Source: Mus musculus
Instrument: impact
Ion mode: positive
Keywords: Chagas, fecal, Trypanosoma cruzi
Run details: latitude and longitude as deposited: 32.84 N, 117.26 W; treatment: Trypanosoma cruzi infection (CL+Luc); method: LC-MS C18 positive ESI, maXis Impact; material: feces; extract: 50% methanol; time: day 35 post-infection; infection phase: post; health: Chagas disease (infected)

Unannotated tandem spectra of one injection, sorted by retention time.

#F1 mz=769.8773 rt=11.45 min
767.514 12
767.198 12
766.860 14
750.858 11
750.179 19
722.166 18
721.829 18
721.493 42
721.159 100
720.830 49
706.821 24
706.490 45
706.144 25
687.470 15
621.416 11
504.834 23
504.332 11
496.325 16
467.812 11
460.298 12
447.297 19
438.287 13
417.269 13
409.269 13
395.253 14
389.250 18
366.230 13
186.130 18
175.139 17
157.130 13
117.098 11
115.081 14

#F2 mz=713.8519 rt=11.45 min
712.221 14
712.147 9
711.974 27
711.812 13
711.726 59
711.475 100
711.223 94
710.972 69
688.141 8
687.473 11
679.465 9
576.386 14
525.355 17
518.350 13
505.337 12
491.328 11
489.324 23
467.309 15
460.305 31
447.295 15
438.793 13
438.289 25
433.276 10
431.279 25
409.268 19
402.763 11
402.260 24
389.249 10
380.750 10
380.247 20
375.237 9
373.238 13
371.242 10
351.228 10
313.202 9
117.095 14

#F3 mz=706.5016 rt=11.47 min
703.475 51
703.224 53
679.460 71
621.421 56
563.382 51
554.374 45
525.853 42
525.353 65
505.337 60
496.833 51
496.333 81
467.816 51
467.313 76
447.294 97
438.291 100
409.270 81
389.256 58
380.248 68
117.096 56

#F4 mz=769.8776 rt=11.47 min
750.195 30
722.167 20
721.829 35
721.497 67
721.163 84
720.831 100
707.153 26
706.818 34
706.490 78
706.157 68
695.456 17
621.422 30
591.398 24
562.371 19
547.366 17
533.353 27
525.345 18
505.345 18
504.330 22
475.309 18
467.304 23
463.294 20
460.304 24
453.302 27
447.293 27
446.284 20
438.299 23
424.272 18
409.270 39
373.242 21
175.134 17
157.129 22
117.095 24
99.085 24

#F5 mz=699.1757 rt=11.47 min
696.971 29
696.717 25
696.464 22
679.463 40
621.420 30
583.395 25
563.375 23
554.876 18
554.377 41
525.854 45
525.358 44
505.337 42
496.835 49
496.331 70
467.813 46
467.312 100
448.298 18
447.292 69
439.291 21
438.794 47
438.293 100
429.283 19
409.771 27
409.272 65
389.253 53
380.755 24
380.250 57
371.245 28
351.231 31
342.225 24
313.206 21
255.162 18
186.129 34
175.137 27
157.109 18
117.095 44

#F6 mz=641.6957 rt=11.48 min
639.461 57
548.357 100
489.311 55
453.302 49
90.981 44

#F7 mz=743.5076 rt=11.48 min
741.509 3
741.179 3
740.845 9
740.508 13
740.263 4
740.175 13
740.006 5
739.837 7
739.750 3
722.494 4
722.163 16
721.832 34
721.496 68
721.164 100
721.037 3
720.828 70
706.478 2
679.462 2
132.108 5
86.101 2

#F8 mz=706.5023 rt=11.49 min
703.730 32
703.479 33
679.463 49
621.422 45
563.377 42
554.374 32
525.352 51
505.337 50
496.837 31
496.332 58
467.815 41
467.314 59
447.294 62
438.794 32
438.289 100
409.270 45
389.256 46
380.248 42
117.096 31

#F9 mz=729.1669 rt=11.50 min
726.822 2
726.493 2
726.155 2
725.828 2
725.496 3
711.474 3
707.489 10
707.157 31
706.822 64
706.487 100
706.417 3
706.153 86

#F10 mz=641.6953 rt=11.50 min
639.463 79
540.363 100
454.300 78

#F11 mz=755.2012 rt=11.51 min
737.510 16
736.506 11
736.176 12
735.849 23
735.504 32
707.485 19
707.164 21
706.980 10
706.816 66
706.486 98
706.153 100
679.461 18
665.443 9
621.425 9
540.855 13
525.856 11
525.359 14
505.339 14
496.834 17
496.333 9
482.827 12
467.315 13
453.287 9
438.291 10
424.274 15
409.275 9
389.254 17
380.255 10
371.244 11
132.107 11

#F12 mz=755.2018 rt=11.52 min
753.507 10
752.509 12
737.509 13
735.835 11
735.500 15
709.471 11
707.489 18
707.153 40
706.822 83
706.485 100
706.150 57
540.367 10
525.358 9
482.820 19
482.312 9
467.811 9
467.322 11
438.290 16
424.274 15
409.266 21
389.253 11
351.224 11
186.128 10
175.137 11
157.126 8
117.097 12
86.103 10

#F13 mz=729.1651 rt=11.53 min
726.495 3
726.169 4
725.836 4
725.495 5
711.478 2
707.829 5
707.488 10
707.156 36
706.822 63
706.488 100
706.151 92

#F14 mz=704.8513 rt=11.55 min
703.228 30
680.461 34
679.460 65
621.419 59
583.395 26
563.376 47
554.874 27
554.373 43
525.854 39
525.353 49
505.336 60
496.832 38
496.333 81
467.815 34
467.310 93
447.293 67
438.793 42
438.290 100
409.772 32
409.268 80
389.253 48
380.247 43
313.201 27
186.130 28
157.108 28
117.096 36

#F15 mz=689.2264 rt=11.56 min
687.475 65
687.140 100
686.807 97
686.472 9
686.210 10
685.957 9
685.701 11
679.453 7
621.419 8
577.374 6
505.327 9
496.320 5
447.295 10
446.276 5
395.255 6
390.261 5
313.202 6
175.137 8
157.125 12
137.110 7
133.091 8
117.096 17
108.090 6
79.069 7

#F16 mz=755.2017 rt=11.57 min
737.506 13
709.470 13
707.158 26
706.823 64
706.484 100
706.152 57
679.464 15
563.379 13
540.360 13
525.349 15
511.332 13
505.336 14
496.333 15
489.323 17
482.321 24
467.308 16
453.291 15
447.299 18
438.289 17
424.776 14
424.275 14
419.268 22
409.271 19
395.248 15
117.096 14
99.086 18

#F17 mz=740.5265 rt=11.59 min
739.020 18
738.757 17
738.501 26
737.493 44
737.250 15
737.189 13
736.987 12
736.844 16
724.492 12
722.727 16
722.499 11
721.842 20
721.494 84
721.154 96
720.832 100
706.488 13
679.457 23
563.382 13
525.359 12
505.339 13
489.323 20
438.808 13
438.298 18
429.287 14
409.773 14
409.268 27
380.744 12
373.242 14
351.227 13
175.135 22
157.127 13
132.105 49
117.092 16
99.086 12
86.101 21

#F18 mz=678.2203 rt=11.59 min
676.454 32
675.510 29
675.453 59
675.205 59
674.954 100
674.692 82
663.693 43
663.447 29
511.323 30
177.116 45
176.071 29

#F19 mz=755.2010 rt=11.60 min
751.507 23
737.505 34
707.493 23
707.152 46
706.819 71
706.486 100
706.150 74
679.458 28
540.353 24
535.343 21
511.331 25
489.332 21
482.309 35
467.308 25
453.294 30
447.296 38
438.291 27
424.272 25
409.267 29
395.256 28
117.096 25

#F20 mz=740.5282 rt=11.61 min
738.759 16
738.490 22
737.499 64
737.235 19
736.994 28
736.744 25
722.485 20
721.834 31
721.504 39
721.165 43
720.824 100
679.449 25
554.868 22
518.342 19
496.833 21
496.342 40
489.320 34
467.807 31
460.301 19
438.292 22
433.278 17
431.275 39
409.266 25
402.259 21
389.256 22
373.245 20
175.138 26
132.106 21
117.096 35
115.081 19

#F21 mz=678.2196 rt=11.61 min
675.485 48
675.439 38
675.214 46
674.940 60
674.695 100
663.440 45
642.417 40
498.334 36
497.318 34
489.323 35
446.290 44
425.269 47
424.278 36
366.229 35
216.926 37
133.085 46

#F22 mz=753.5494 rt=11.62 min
751.256 30
751.013 41
750.846 18
750.757 25
750.510 21
750.173 19
737.505 25
709.467 19
707.498 23
707.153 35
706.819 91
706.486 92
706.154 100
598.398 20
563.381 23
540.858 23
540.354 23
511.343 27
496.333 35
482.817 19
482.316 40
477.302 23
467.812 18
467.309 27
460.305 18
453.796 22
453.296 35
438.290 33
424.272 23
395.243 19
380.253 30
366.231 23
175.135 24
172.113 20
117.096 27

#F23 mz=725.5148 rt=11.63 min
724.011 3
723.489 5
723.237 3
722.983 2
722.840 2
722.741 4
722.491 16
722.232 8
722.167 14
721.979 6
721.831 20
721.498 6
711.735 2
711.473 3
710.971 5
707.489 8
707.156 20
706.823 62
706.709 2
706.618 2
706.488 100
706.154 78
706.030 3
689.453 2
525.361 3
467.312 3
447.297 4
438.298 3
409.279 3
351.227 3

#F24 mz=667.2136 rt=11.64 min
665.434 63
664.932 27
664.448 70
664.199 53
663.948 71
663.700 100
663.430 30
562.367 26
555.864 19
475.314 20
439.283 28
417.272 21
381.232 31
226.957 24
176.070 19

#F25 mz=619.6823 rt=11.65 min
617.465 100
617.425 91
617.366 36
558.014 33
540.006 58
477.993 47

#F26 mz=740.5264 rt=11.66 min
738.502 56
737.500 100
737.248 50
736.989 88
736.740 34
723.481 33
721.491 40
720.835 64
621.423 35
563.380 29
554.376 43
547.367 51
518.844 31
496.832 29
496.330 71
489.327 32
467.311 42
460.809 33
460.307 51
447.299 57
438.293 59
433.278 52
431.285 36
429.287 29
409.271 60
402.266 43
380.252 39
175.140 32
157.108 34
117.096 38

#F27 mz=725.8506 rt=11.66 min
724.000 4
723.486 7
722.733 7
722.489 12
722.238 8
722.168 7
707.496 7
707.156 23
706.823 66
706.489 100
706.426 6
706.155 83
689.461 4
679.457 5
563.379 5
554.384 4
525.863 4
505.340 5
496.833 4
496.336 8
467.319 6
447.295 5
438.290 8
409.270 8
389.255 8
380.254 4
351.226 5
186.131 4
175.138 5
117.093 6

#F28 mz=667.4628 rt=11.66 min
665.959 100
665.444 45
664.436 63
664.207 24
663.948 29
663.682 22
652.936 18
606.405 22
599.402 24
562.373 16
453.301 18
446.296 21
439.284 25
431.286 15
417.267 20
402.269 19
388.751 17
381.240 18
226.956 22

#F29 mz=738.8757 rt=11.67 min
737.249 32
737.189 21
736.993 78
736.745 100
736.493 62
736.171 28
736.004 19
735.831 27
735.508 42
721.148 16
707.482 15
679.466 25
621.420 17
605.405 21
549.360 16
525.355 25
491.322 15
489.830 27
489.326 29
467.312 17
460.805 18
460.303 26
447.298 22
438.292 39
433.281 19
431.282 47
402.260 25
389.255 18
233.179 17
186.129 15
117.097 18

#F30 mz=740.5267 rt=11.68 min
738.508 34
737.496 81
737.241 38
736.999 100
736.741 57
679.460 29
621.421 29
576.385 25
563.379 30
547.367 45
525.857 30
505.341 26
496.327 28
489.322 39
467.816 31
467.312 50
438.790 27
438.292 43
431.285 28
409.268 36
402.263 33
380.248 29
215.148 26
175.139 28
117.096 42
